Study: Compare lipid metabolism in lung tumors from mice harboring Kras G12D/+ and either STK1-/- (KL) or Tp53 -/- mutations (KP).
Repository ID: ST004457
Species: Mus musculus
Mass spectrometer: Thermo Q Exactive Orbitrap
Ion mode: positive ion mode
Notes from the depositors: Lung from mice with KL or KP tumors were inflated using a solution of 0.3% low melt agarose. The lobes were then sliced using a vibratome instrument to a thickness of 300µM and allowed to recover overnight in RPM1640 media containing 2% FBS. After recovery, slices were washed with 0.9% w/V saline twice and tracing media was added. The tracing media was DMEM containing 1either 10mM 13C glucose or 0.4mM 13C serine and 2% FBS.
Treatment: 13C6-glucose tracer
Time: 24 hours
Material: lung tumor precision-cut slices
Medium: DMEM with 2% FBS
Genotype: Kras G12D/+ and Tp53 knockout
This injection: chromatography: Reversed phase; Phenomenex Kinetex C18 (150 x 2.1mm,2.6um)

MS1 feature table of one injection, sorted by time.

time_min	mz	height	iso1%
11.16	726.594	1.6e6	-
11.16	606.615	1.2e6	-
11.16	546.309	7.9e5	-
11.16	1413.053	6.4e5	-
11.16	796.658	5.5e5	-
11.16	1450.083	4.6e5	-
11.17	586.548	3.2e6	-
11.17	752.541	2.7e6	70
11.17	587.551	2.6e6	-
11.17	584.541	2.1e6	-
11.17	780.604	2.1e6	-
11.17	771.576	1.9e6	-
11.17	767.591	1.9e6	-
11.17	781.608	1.8e6	-
11.17	778.597	1.5e6	60
11.17	777.534	1.5e6	-
11.17	585.544	1.5e6	-
11.17	788.631	1.4e6	-
11.17	768.544	1.3e6	-
11.17	583.507	9.2e5	52
11.17	1510.097	6.1e5	-
11.18	782.611	2.8e6	67
11.18	771.513	2.8e6	53
11.18	722.581	2.0e6	-
11.18	765.585	1.9e6	-
11.18	1504.075	1.9e6	70
11.18	936.625	1.5e6	-
11.18	769.596	1.3e6	49
11.18	604.608	1.2e6	56
11.18	763.578	1.1e6	-
11.18	702.506	7.3e5	-
11.18	600.595	7.2e5	-
11.18	761.572	6.0e5	-
11.18	759.567	5.4e5	-
11.18	790.638	4.8e5	-
11.18	774.525	4.7e5	-
11.18	601.598	4.6e5	-
11.19	588.554	4.9e6	-
11.19	1453.045	3.4e6	86
11.19	784.618	3.3e6	43
